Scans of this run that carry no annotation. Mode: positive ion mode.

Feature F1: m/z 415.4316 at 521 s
m/z (Th)	RA
117.0760	3
119.1076	100
120.1046	10
127.0115	6
133.0731	17
134.0724	2
144.9338	3
151.0486	4
247.0105	9
259.0679	4
260.0037	2
277.0238	10
278.0326	2
279.1014	5
295.0098	34
296.0773	2
397.1449	19
398.0712	3

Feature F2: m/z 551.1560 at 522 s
m/z (Th)	RA
225.1163	8
253.1298	6
261.1564	6
271.1050	19
272.1826	7
287.0891	7
289.1249	24
363.1338	13
397.1947	10
414.1388	7
415.1412	100
416.1130	22
417.1302	35
433.1172	32
451.1303	8
533.1006	6
534.8332	7
535.0390	9

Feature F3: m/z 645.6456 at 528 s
m/z (Th)	RA
281.1156	1
353.2057	11
354.2094	1
509.2632	100
510.2240	29
511.2299	5

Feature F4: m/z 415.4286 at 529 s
m/z (Th)	RA
117.0787	5
119.0976	100
120.0947	15
121.1074	6
133.0881	17
135.0888	6
183.0423	7
247.0716	8
255.0964	13
257.0680	41
259.0455	9
271.1061	11
277.0259	23
295.0367	43
378.1041	5
379.1663	6
397.1462	19
398.1409	9

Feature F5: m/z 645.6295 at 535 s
m/z (Th)	RA
335.1705	3
353.1810	10
354.1350	3
457.2085	9
458.1518	3
469.1585	6
484.0075	4
485.1177	14
501.2035	3
502.1593	3
507.2655	4
508.2489	6
509.2575	100
510.2117	36
511.2042	5
585.1556	4
601.1066	8
603.0724	5

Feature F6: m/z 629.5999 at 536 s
m/z (Th)	RA
281.1230	34
282.1066	7
325.1284	6
343.1187	10
381.1598	6
425.1355	24
426.1034	6
441.1815	66
442.1865	16
443.2084	8
469.0858	100
470.1156	22
471.1203	6
503.1599	5
569.1080	11
570.0903	6
585.1853	30
586.1298	13

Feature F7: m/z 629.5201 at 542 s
m/z (Th)	RA
281.1233	23
282.1773	8
283.1597	6
411.2809	3
425.1757	14
441.1807	100
442.1695	26
443.1836	14
451.1951	5
469.1245	76
470.1155	20
471.1260	11
485.1215	6
487.0905	3
503.1801	6
569.1138	9
585.1819	43
586.1557	14

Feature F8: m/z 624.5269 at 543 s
m/z (Th)	RA
259.1906	12
277.2038	79
279.2087	14
293.1803	12
295.1982	100
303.0795	11
313.1958	31
331.1985	8
429.0931	20
431.3143	6
435.2539	8
447.1264	36
448.1283	10
467.2722	8
571.3488	17
589.3546	40
606.5039	6
607.3164	85

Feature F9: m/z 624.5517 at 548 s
m/z (Th)	RA
199.0916	5
223.1187	10
241.0656	37
242.1370	7
243.1132	6
269.0577	9
287.1115	74
288.1988	8
295.2211	6
301.1313	6
303.0944	10
305.1016	8
413.0839	18
430.7245	9
431.1258	100
432.1389	24
447.1680	14
607.1275	6

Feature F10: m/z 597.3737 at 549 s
m/z (Th)	RA
166.9410	3
243.0356	4
271.0586	4
289.0903	4
289.9963	2
365.1790	5
401.0261	3
409.1594	63
410.1621	8
411.2289	2
427.2563	2
453.1114	100
453.6883	2
454.0870	28
509.1727	3
553.1039	25
554.1987	4
579.1202	2

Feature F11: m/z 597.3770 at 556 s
m/z (Th)	RA
241.1116	5
287.0809	9
401.1220	47
402.1569	6
405.1223	20
409.1317	30
410.2568	6
439.0883	6
452.7265	4
453.0984	100
454.1477	26
472.2335	5
553.1093	9
554.1837	4
559.9034	4
561.1169	4
578.2358	4
579.1709	12

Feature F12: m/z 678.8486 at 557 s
m/z (Th)	RA
367.1253	41
429.0873	26
491.1058	30
497.1106	26
535.0090	26
553.0898	100
561.0594	47
562.1453	31
614.0234	28
615.0707	97
616.0256	38
617.0191	31
632.0406	31
634.1094	31
659.1707	56
660.2272	70
661.3215	28
662.3422	42

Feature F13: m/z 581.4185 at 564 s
m/z (Th)	RA
251.0230	45
287.0750	23
303.1013	16
327.0760	19
328.0303	20
343.0392	34
344.0838	39
345.0969	100
346.1339	17
387.0924	23
405.1534	19
437.1271	87
439.1268	20
445.1140	39
537.1188	31
539.2188	17
563.1415	17
564.1128	17

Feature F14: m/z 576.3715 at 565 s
m/z (Th)	RA
185.0942	31
273.1722	41
287.0869	43
304.0419	18
305.0880	100
306.1817	17
413.1273	33
417.1357	28
429.1653	21
430.0539	21
500.3499	23
517.1661	17
533.2003	71
540.1066	50
540.8031	18
541.1592	17
558.0881	29
559.2816	21

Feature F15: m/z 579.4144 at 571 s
m/z (Th)	RA
191.0531	1
249.0549	2
259.0121	2
299.1644	1
327.0515	1
343.0905	100
344.0900	18
345.0764	3
379.0962	1
435.1223	9
443.1626	24
444.1008	5
501.1608	2
519.2031	14
535.2061	3
561.0510	1
563.1514	4

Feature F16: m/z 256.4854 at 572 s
m/z (Th)	RA
100.1159	36
136.9857	81
139.1424	16
167.1136	32
168.0210	31
206.0844	75
227.0518	16
237.1064	65
238.0770	100
239.1131	27

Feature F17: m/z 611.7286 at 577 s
m/z (Th)	RA
183.0915	69
200.8033	11
233.2816	18
251.2166	26
261.1626	23
278.8713	12
279.1669	100
280.1216	19
297.2004	95
434.2442	13
450.4283	9
453.2843	15
559.1921	10
575.4562	9
593.2406	52
593.5278	38
594.0592	11
594.4518	24

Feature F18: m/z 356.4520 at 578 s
m/z (Th)	RA
123.1272	13
140.1142	29
142.1048	33
149.1247	12
182.0805	17
183.1272	100
184.1255	38
187.0661	10
233.1897	14
243.0825	18
251.1923	18
261.2458	31
278.1887	20
279.1924	49
296.1842	69
297.1722	10
320.2701	16
338.2343	32

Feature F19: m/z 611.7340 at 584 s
m/z (Th)	RA
271.1211	16
289.1308	26
332.1238	100
333.1420	26
405.3000	14
415.1476	94
416.1585	30
425.2070	35
433.1448	46
453.1683	35
499.1884	31
525.1927	14
575.1623	14
591.9724	26
592.2725	32
592.9878	53
593.2460	25
594.0658	16

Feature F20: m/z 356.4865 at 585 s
m/z (Th)	RA
140.1177	15
142.1113	24
166.9136	10
169.1432	10
183.1031	50
184.0799	19
233.2242	20
256.9702	16
261.2062	23
271.0120	17
278.1807	18
279.1717	42
284.9824	16
296.1753	51
297.2031	11
313.0355	20
337.0651	100
338.1183	26

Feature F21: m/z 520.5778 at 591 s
m/z (Th)	RA
184.0239	24
443.2417	1
502.2952	100
503.2776	36
504.2952	6

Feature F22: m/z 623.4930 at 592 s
m/z (Th)	RA
287.1322	100
369.0385	39
423.1970	83
428.2238	49
430.0744	30
431.0281	70
432.0122	48
445.2623	36
477.1933	35
494.2860	30
495.1493	54
551.1676	44
569.1230	52
576.0534	39
577.0439	31
579.2874	39
590.1031	51
604.2452	46

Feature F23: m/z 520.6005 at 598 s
m/z (Th)	RA
184.0059	33
259.0900	4
285.1133	5
287.0820	4
353.0970	5
385.1174	5
403.0762	4
420.2404	4
459.1582	4
473.9802	4
475.1522	5
476.2690	4
490.2321	4
501.1538	4
502.2446	100
503.2479	36
504.0897	7
504.2945	10

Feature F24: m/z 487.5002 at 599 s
m/z (Th)	RA
183.0541	100
231.2309	25
327.0194	62
345.0466	30
345.3065	28
399.0015	28
424.2053	24
425.0467	24
425.9453	36
427.1331	48
442.2209	40
443.1280	85
444.2097	44
454.2951	28
457.2428	23
468.3068	41
469.1476	60
470.2850	24

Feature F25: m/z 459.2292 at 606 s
m/z (Th)	RA
167.0162	63
168.0082	7
263.0027	5
271.1688	37
272.1075	18
282.2301	5
315.1238	100
316.1931	12
317.1963	12
333.1617	33
415.0966	20
416.1779	8
423.2402	6
439.2384	15
440.1649	10
440.3920	5
441.1915	25
442.2313	17

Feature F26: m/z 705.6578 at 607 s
m/z (Th)	RA
281.1339	52
282.1641	7
325.0621	8
343.1318	12
381.1681	10
425.1029	27
426.1184	7
469.1032	100
470.1624	25
471.1571	10
517.1755	99
518.1752	29
519.2399	11
569.1144	16
579.1566	10
661.2266	59
662.2124	20
663.2107	8

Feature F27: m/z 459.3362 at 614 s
m/z (Th)	RA
166.9633	33
177.1130	12
254.9907	12
271.1234	63
272.1893	15
298.9748	10
314.8717	11
315.1280	57
317.2649	20
371.9501	14
398.2504	12
423.2202	18
439.2894	13
440.1396	44
440.3207	12
441.2520	61
442.3009	100
443.2936	45

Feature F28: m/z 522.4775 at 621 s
m/z (Th)	RA
184.0186	100
184.9546	3
254.0843	2
287.1180	2
306.0224	3
418.2862	7
419.2213	2
423.1074	3
433.3155	5
434.2217	30
435.3303	7
462.2676	3
490.8968	2
503.0452	2
504.3293	86
505.2174	14
505.6177	3
506.3189	4

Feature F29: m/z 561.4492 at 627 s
m/z (Th)	RA
169.0889	7
271.2440	8
293.2038	7
327.1071	7
385.1715	8
419.4571	7
431.3676	27
445.2613	11
463.2490	8
501.1614	7
508.4315	7
517.1625	100
518.1349	26
525.3817	46
526.4257	7
542.6921	8
543.3982	19
544.3885	16

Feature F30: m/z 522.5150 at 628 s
m/z (Th)	RA
176.9832	1
184.0074	27
287.0342	1
433.1932	1
434.2357	2
441.5037	1
477.2155	1
492.2382	1
502.1535	1
503.3311	2
504.2841	100
505.2793	28
506.2755	6

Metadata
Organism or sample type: Fungi
Acquired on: amaZon X
Study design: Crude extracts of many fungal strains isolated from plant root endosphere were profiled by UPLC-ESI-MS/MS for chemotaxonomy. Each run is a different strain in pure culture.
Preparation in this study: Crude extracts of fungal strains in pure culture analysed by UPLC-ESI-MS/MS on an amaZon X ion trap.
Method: UPLC-ESI-MS/MS, amaZon X
Material: crude extract of pure fungal culture
Setting: root endosphere isolate
Data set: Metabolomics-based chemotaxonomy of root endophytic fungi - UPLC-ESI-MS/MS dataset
